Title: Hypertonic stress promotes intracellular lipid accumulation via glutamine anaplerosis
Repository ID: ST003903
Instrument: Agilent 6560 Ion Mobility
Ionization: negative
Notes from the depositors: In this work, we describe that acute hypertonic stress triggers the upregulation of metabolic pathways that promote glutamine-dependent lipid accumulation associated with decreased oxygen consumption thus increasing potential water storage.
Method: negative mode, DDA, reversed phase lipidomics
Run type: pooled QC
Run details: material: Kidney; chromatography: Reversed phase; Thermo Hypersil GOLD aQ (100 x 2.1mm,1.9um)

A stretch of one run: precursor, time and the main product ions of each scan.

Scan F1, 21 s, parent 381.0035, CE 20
353.002 579
340.738 117
337.243 999
309.016 754
300.245 128
271.200 128
254.917 123
245.003 302
163.837 192
112.988 746

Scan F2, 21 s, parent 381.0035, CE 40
326.300 75
314.736 94
253.011 424
210.999 444
194.987 646
179.177 75
163.006 100
129.168 79
115.907 84
115.873 999

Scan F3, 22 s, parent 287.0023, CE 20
266.984 999
241.925 55
238.176 40
233.871 69
227.739 46
171.813 39
153.120 55
151.902 659
116.992 352
106.049 237

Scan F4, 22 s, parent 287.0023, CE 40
243.756 97
220.845 112
217.023 107
216.990 999
204.030 346
179.102 135
179.070 149
177.802 127
135.932 98
109.908 202

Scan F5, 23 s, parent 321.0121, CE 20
240.988 999
230.961 100
209.922 92
202.128 141
201.945 121
193.072 150
192.985 560
168.989 661
154.987 292
136.980 236

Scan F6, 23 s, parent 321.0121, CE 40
295.361 82
256.802 106
224.170 111
216.988 999
192.993 927
184.183 315
154.994 356
153.025 82
144.992 583
117.066 124

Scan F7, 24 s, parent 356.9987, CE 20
316.988 261
297.018 350
296.980 455
264.887 474
249.014 564
248.005 344
206.988 642
204.989 999
158.982 390
114.982 258

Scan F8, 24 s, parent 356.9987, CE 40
338.380 67
316.982 733
284.056 289
266.985 281
255.074 454
204.184 69
203.015 619
164.988 999
118.989 360
104.129 126

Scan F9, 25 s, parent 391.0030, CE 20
386.342 204
374.368 144
364.199 170
351.018 999
313.867 69
286.987 416
266.986 356
196.060 251
165.197 70
108.992 787

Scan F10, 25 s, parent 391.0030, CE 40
280.077 102
266.986 468
235.000 189
226.993 625
221.869 90
203.925 633
181.063 79
180.002 999
164.858 404
116.997 731

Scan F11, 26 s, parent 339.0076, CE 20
328.861 985
309.109 511
293.006 403
259.000 438
251.200 159
235.261 121
232.983 656
194.984 999
183.011 737
140.906 85

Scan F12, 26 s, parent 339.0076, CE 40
331.685 197
250.297 143
237.817 99
229.074 77
219.005 779
180.795 93
172.940 127
140.995 999
116.995 499
108.993 944
